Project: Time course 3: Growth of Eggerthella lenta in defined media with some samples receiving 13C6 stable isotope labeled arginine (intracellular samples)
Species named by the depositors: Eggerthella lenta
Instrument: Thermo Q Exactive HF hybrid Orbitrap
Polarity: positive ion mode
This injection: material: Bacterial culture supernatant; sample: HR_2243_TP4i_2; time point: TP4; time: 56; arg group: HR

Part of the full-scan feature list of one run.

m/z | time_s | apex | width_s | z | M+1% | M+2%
196.1562 | 223 | 8.1e4 | 6 | - | - | -
196.1177 | 223 | 6.7e4 | 10 | - | - | -
320.8842 | 223 | 5.0e4 | 5 | - | - | -
140.9668 | 223 | 4.6e4 | 11 | - | - | -
87.0918 | 224 | 6.5e5 | 19 | - | - | -
214.1513 | 224 | 9.8e4 | 2 | - | - | -
214.9776 | 224 | 8.3e4 | 12 | - | - | -
213.2076 | 224 | 8.0e4 | 10 | - | - | -
99.0139 | 224 | 5.9e4 | 3 | - | - | -
197.1683 | 224 | 9.6e4 | 13 | - | - | -
144.9887 | 224 | 6.8e4 | 9 | - | - | -
193.1056 | 224 | 5.0e4 | 22 | - | - | -
214.1124 | 225 | 1.8e5 | 10 | - | - | -
255.0063 | 225 | 8.4e4 | 8 | - | - | -
359.9106 | 225 | 8.2e4 | 8 | - | - | -
213.9802 | 226 | 1.4e5 | 8 | - | - | -
183.9853 | 226 | 1.1e5 | 4 | - | - | -
87.0999 | 226 | 1.0e5 | 19 | - | - | -
96.9611 | 226 | 9.1e4 | 4 | - | - | -
214.0571 | 226 | 5.6e4 | 3 | - | - | -
231.1303 | 226 | 4.8e4 | 4 | - | - | -
218.0912 | 226 | 4.5e4 | 32 | - | - | -
118.1276 | 227 | 7.8e4 | 7 | - | - | -
119.1199 | 227 | 4.9e4 | 9 | - | - | -
214.2121 | 227 | 4.6e4 | 5 | - | - | -
182.9682 | 228 | 5.1e4 | 16 | - | - | -
146.0966 | 228 | 4.6e4 | 43 | - | - | -
198.1769 | 229 | 2.9e5 | 9 | - | - | -
214.0592 | 229 | 1.1e5 | 6 | - | - | -
196.1837 | 229 | 1.0e5 | 10 | - | - | -
214.1227 | 229 | 8.8e4 | 4 | - | - | -
105.0700 | 230 | 4.6e4 | 10 | - | - | -
77.0390 | 230 | 6.3e5 | 16 | - | - | -
215.1051 | 230 | 1.0e5 | 6 | - | - | -
182.9762 | 231 | 1.6e5 | 23 | - | - | -
243.2076 | 231 | 1.1e5 | 9 | - | - | -
144.9887 | 231 | 6.0e4 | 9 | - | - | -
231.1030 | 231 | 4.8e4 | 8 | - | - | -
320.2798 | 231 | 8.0e4 | 25 | - | - | -
338.3421 | 231 | 6.6e4 | 45 | - | - | -
99.0137 | 231 | 5.3e4 | 3 | - | - | -
400.8223 | 231 | 4.6e4 | 26 | - | - | -
176.9599 | 231 | 4.4e4 | 24 | - | - | -
214.0673 | 233 | 1.8e5 | 23 | - | - | -
182.9401 | 233 | 4.7e4 | 26 | - | - | -
99.9692 | 233 | 4.7e4 | 6 | - | - | -
60.0447 | 234 | 4.5e5 | 14 | - | - | -
99.0138 | 234 | 6.2e4 | 6 | - | - | -
184.9894 | 234 | 8.2e4 | 16 | - | - | -
196.2223 | 234 | 4.9e4 | 6 | - | - | -
140.9664 | 234 | 4.7e4 | 5 | - | - | -
331.9155 | 235 | 1.4e5 | 25 | - | - | -
196.1200 | 235 | 7.3e4 | 17 | - | - | -
160.1334 | 235 | 7.0e4 | 9 | - | - | -
196.0970 | 235 | 5.3e4 | 6 | - | - | -
214.1372 | 235 | 4.5e4 | 8 | - | - | -
77.0390 | 235 | 6.3e5 | 6 | 1 | 8 | -
214.2110 | 235 | 4.6e4 | 5 | - | - | -
197.1681 | 236 | 1.2e5 | 7 | - | - | -
436.8193 | 236 | 5.5e4 | 19 | - | - | -
140.9668 | 236 | 5.0e4 | 7 | - | - | -
214.2046 | 236 | 4.4e4 | 20 | - | - | -
60.0447 | 237 | 4.2e5 | 2 | - | - | -
313.1436 | 237 | 5.0e4 | 59 | - | - | -
231.1302 | 238 | 6.4e4 | 8 | - | - | -
214.1449 | 239 | 2.8e5 | 14 | - | - | -
196.1615 | 239 | 2.6e5 | 21 | - | - | -
99.0138 | 239 | 5.8e4 | 5 | - | - | -
60.0446 | 239 | 4.7e5 | 9 | - | - | -
140.1072 | 239 | 3.5e5 | 9 | 1 | 11 | -
346.2230 | 239 | 6.3e4 | 8 | - | - | -
97.0762 | 239 | 6.1e4 | 20 | - | - | -
214.0322 | 240 | 2.9e5 | 9 | - | - | -
441.7887 | 240 | 1.3e5 | 12 | 2 | 56 | -
208.1699 | 240 | 5.7e4 | 45 | - | - | -
260.1511 | 240 | 5.3e4 | 35 | - | - | -
277.8605 | 240 | 4.7e4 | 15 | - | - | -
227.2197 | 240 | 4.6e4 | 20 | - | - | -
343.2121 | 240 | 4.6e4 | 49 | - | - | -
183.0310 | 241 | 5.3e4 | 11 | - | - | -
214.1509 | 241 | 1.4e5 | 3 | - | - | -
144.9887 | 241 | 5.7e4 | 10 | - | - | -
142.0040 | 242 | 1.6e5 | 16 | - | - | -
215.1052 | 242 | 1.1e5 | 8 | - | - | -
190.1437 | 242 | 2.0e5 | 8 | - | - | -
198.1957 | 242 | 9.0e4 | 14 | - | - | -
306.9020 | 242 | 4.5e4 | 8 | - | - | -
214.0354 | 243 | 1.8e5 | 5 | - | - | -
278.1859 | 243 | 1.6e5 | 6 | - | - | -
196.2222 | 243 | 6.6e4 | 9 | - | - | -
166.0978 | 244 | 1.4e5 | 146 | - | - | -
214.1157 | 244 | 9.8e4 | 14 | - | - | -
226.0126 | 244 | 8.8e4 | 16 | - | - | -
77.0390 | 244 | 6.8e5 | 25 | - | - | -
192.1021 | 244 | 2.8e5 | 147 | - | - | -
214.0297 | 244 | 2.4e5 | 3 | - | - | -
182.9758 | 244 | 1.7e5 | 19 | - | - | -
128.1072 | 244 | 1.2e5 | 14 | - | - | -
112.1122 | 244 | 9.8e4 | 70 | - | - | -
214.0580 | 244 | 7.7e4 | 11 | - | - | -
